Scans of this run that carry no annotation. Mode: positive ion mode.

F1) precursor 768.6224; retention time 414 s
70-100%: 311.2942
10-30%: 173.1171 / 117.0912 / 115.0757
0-10%: 269.2480 / 191.1278 / 133.0858 / 113.0601 / 99.0810 / 95.0860

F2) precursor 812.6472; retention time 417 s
70-100%: 297.2787
10-30%: 173.1172 / 133.0858 / 117.0912 / 115.0756
0-10%: 191.1280 / 113.0598 / 99.0809 / 97.0652 / 75.0448

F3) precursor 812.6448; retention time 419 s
70-100%: 297.2785
10-30%: 173.1173 / 133.0860 / 117.0912 / 115.0757
0-10%: 191.1274 / 113.0602 / 99.0809 / 87.0445 / 75.0446

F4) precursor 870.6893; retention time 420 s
70-100%: 297.2786
10-30%: 173.1175 / 117.0911 / 115.0757
0-10%: 231.1581 / 133.0861 / 113.0600 / 99.0808 / 97.0652 / 75.0445

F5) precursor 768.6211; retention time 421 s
70-100%: 311.2942
10-30%: 173.1173 / 133.0861 / 117.0912 / 115.0757
0-10%: 191.1278 / 113.0600 / 100.0759 / 99.0808 / 75.0448

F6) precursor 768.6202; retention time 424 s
70-100%: 311.2942
10-30%: 173.1174 / 133.0861 / 117.0911 / 115.0756
0-10%: 191.1277 / 113.0598 / 100.0762 / 99.0810 / 75.0448

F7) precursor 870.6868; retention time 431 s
70-100%: 297.2786
10-30%: 173.1172 / 117.0912 / 115.0756
0-10%: 191.1283 / 133.0860 / 113.0600 / 99.0808 / 97.0652 / 75.0447

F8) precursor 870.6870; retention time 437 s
70-100%: 297.2786
10-30%: 173.1173 / 133.0860 / 117.0913 / 115.0756
0-10%: 191.1274 / 113.0600 / 99.0808 / 97.0651 / 75.0446

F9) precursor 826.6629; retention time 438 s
70-100%: 311.2943
10-30%: 173.1172 / 133.0860 / 117.0912 / 115.0756
0-10%: 269.2474 / 113.0601 / 100.0760 / 99.0810 / 75.0447

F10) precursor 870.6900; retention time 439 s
70-100%: 297.2785
10-30%: 173.1170 / 133.0858 / 117.0912 / 115.0755
0-10%: 191.1278 / 113.0600 / 99.0806 / 97.0651 / 75.0446

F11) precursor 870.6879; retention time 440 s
70-100%: 297.2784
10-30%: 173.1173 / 133.0859 / 117.0913 / 115.0756
0-10%: 191.1275 / 175.1327 / 113.0601 / 99.0806 / 75.0446

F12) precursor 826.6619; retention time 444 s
70-100%: 311.2941
10-30%: 269.2473 / 173.1171 / 133.0860 / 117.0913 / 115.0757
0-10%: 175.1328 / 113.0598 / 99.0808 / 75.0446

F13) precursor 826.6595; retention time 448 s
70-100%: 311.2941
10-30%: 173.1171 / 133.0858 / 117.0912 / 115.0756
0-10%: 269.2469 / 191.1274 / 113.0600 / 99.0809 / 75.0447

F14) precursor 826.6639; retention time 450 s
70-100%: 311.2940
10-30%: 173.1172 / 133.0858 / 117.0915 / 115.0757
0-10%: 269.2476 / 191.1278 / 100.0762 / 99.0806 / 75.0446

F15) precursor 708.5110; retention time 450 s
70-100%: 495.2655
30-70%: 663.4532 / 607.3906 / 551.3283 / 439.2030
10-30%: 383.1405 / 327.0780

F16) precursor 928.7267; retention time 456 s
70-100%: 297.2784
10-30%: 173.1171 / 133.0861 / 117.0914 / 115.0755
0-10%: 191.1274 / 113.0600 / 99.0807 / 97.0650 / 75.0447

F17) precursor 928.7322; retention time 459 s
70-100%: 297.2784
10-30%: 173.1172 / 133.0860 / 117.0913 / 115.0755
0-10%: 191.1279 / 113.0597 / 99.0808 / 97.0653 / 75.0447

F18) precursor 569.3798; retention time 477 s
70-100%: 569.3819
10-30%: 457.2541 / 216.1420 / 100.0763
0-10%: 415.4286 / 133.0866 / 123.1172 / 117.0914 / 89.0601 / 87.0450

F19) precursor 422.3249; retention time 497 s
70-100%: 151.0283 / 150.0267 / 149.0234 / 85.1017
30-70%: 86.1050
10-30%: 152.0311
0-10%: 169.0388 / 168.0374 / 87.1083

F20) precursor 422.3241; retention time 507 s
70-100%: 151.0282 / 150.0266 / 149.0232
30-70%: 86.1050 / 85.1017
10-30%: 152.0309
0-10%: 87.1082

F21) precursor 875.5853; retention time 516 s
70-100%: 457.2700 / 149.0233
30-70%: 198.9907
10-30%: 456.3151 / 455.3134 / 443.3049 / 442.3012 / 441.2975 / 180.9798 / 85.1017

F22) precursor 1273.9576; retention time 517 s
70-100%: 149.0233
10-30%: 150.0266 / 85.1017
0-10%: 419.3152 / 275.1639 / 127.1482

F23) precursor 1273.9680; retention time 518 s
70-100%: 149.0233
10-30%: 150.0266 / 85.1017
0-10%: 419.3148 / 275.1640 / 127.1482

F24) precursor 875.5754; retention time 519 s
70-100%: 457.2688
30-70%: 456.3157 / 442.3014 / 149.0233
10-30%: 457.3215 / 455.3141 / 443.3043 / 441.2984 / 198.9898 / 180.9790

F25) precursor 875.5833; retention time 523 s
70-100%: 457.2696 / 456.3156 / 442.3015
30-70%: 457.3206 / 455.3126 / 443.3037 / 441.2977 / 149.0232
0-10%: 306.3128 / 198.9897

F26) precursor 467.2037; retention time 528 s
70-100%: 467.2049
30-70%: 355.0795 / 198.9648
10-30%: 311.0896 / 242.9546
0-10%: 306.3513 / 306.3242 / 151.0279 / 150.0267 / 149.0236

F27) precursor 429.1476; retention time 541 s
70-100%: 344.1306
30-70%: 321.1147 / 301.0885 / 212.9836 / 194.9738
10-30%: 353.1043 / 339.1269 / 273.0564 / 217.9897 / 166.9786

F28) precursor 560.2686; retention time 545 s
70-100%: 266.9584
30-70%: 393.0992
10-30%: 519.2406 / 248.9477 / 222.9689
0-10%: 263.0938 / 245.0835 / 238.9635 / 204.9583 / 149.0231

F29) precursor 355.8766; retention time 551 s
70-100%: 309.9004 / 168.9193
10-30%: 332.9161 / 308.8994 / 306.3067 / 268.9108 / 259.8633 / 250.9011 / 219.8683 / 186.9294

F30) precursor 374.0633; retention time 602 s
70-100%: 98.9846
10-30%: 306.3743 / 176.9885 / 174.9919 / 90.9769
0-10%: 329.0050 / 327.8678 / 319.1097 / 306.3336 / 252.9968

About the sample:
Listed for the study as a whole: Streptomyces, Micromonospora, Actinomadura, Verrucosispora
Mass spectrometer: Q Exactive
Extract: ethyl acetate
Strain: PTE-007
Material: bacterial culture crude extract
Medium: medium A1
Method: Q Exactive, C18, positive mode
Time: 7 days
Data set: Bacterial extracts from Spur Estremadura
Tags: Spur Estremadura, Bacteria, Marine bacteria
